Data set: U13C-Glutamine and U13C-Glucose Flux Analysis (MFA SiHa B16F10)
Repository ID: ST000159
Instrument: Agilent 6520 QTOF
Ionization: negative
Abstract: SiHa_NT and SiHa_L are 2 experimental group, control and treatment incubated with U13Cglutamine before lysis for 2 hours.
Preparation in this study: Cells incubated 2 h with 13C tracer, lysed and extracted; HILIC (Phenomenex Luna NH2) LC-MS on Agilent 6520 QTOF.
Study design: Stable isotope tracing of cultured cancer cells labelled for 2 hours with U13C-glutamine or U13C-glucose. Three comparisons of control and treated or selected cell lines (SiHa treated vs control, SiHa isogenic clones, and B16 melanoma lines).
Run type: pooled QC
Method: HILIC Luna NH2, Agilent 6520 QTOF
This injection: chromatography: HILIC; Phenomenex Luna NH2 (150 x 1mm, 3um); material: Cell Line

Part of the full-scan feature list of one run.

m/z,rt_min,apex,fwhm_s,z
573.191,28.49,1.6e3,43,-
345.015,28.49,1.5e3,29,-
248.979,28.51,3.0e3,8,-
367.244,28.51,2.5e3,21,1
193.055,28.51,2.4e3,11,-
291.101,28.51,1.4e3,21,-
319.887,28.51,1.2e3,9,-
380.971,28.51,1.2e3,22,-
434.973,28.52,3.4e3,65,-
247.046,28.52,1.5e3,9,-
407.265,28.54,1.2e3,42,-
333.278,28.57,2.4e3,12,-
146.038,28.57,2.1e3,12,-
261.136,28.57,1.4e3,4,-
788.543,28.57,1.2e3,25,-
209.078,28.57,1.2e3,12,-
368.256,28.57,1.2e3,10,-
380.915,28.59,2.4e3,11,-
372.875,28.59,1.7e3,12,-
234.932,28.61,3.7e3,12,-
430.844,28.61,2.8e3,11,-
519.858,28.61,2.6e3,12,-
458.839,28.61,2.6e3,12,-
552.826,28.61,2.4e3,18,-
410.255,28.61,2.2e3,12,-
227.212,28.61,2.0e3,11,-
138.944,28.61,1.6e3,12,-
340.904,28.61,1.2e3,11,-
500.848,28.62,3.7e3,11,-
434.980,28.62,3.4e3,11,-
439.886,28.62,3.1e3,11,-
393.299,28.62,2.9e3,12,1
253.030,28.62,2.9e3,11,-
499.851,28.62,1.7e3,21,-
247.053,28.62,1.7e3,12,-
266.160,28.62,1.6e3,5,-
270.946,28.62,1.4e3,5,-
416.275,28.62,1.3e3,11,-
312.911,28.64,2.6e3,12,1
353.867,28.64,2.0e3,12,-
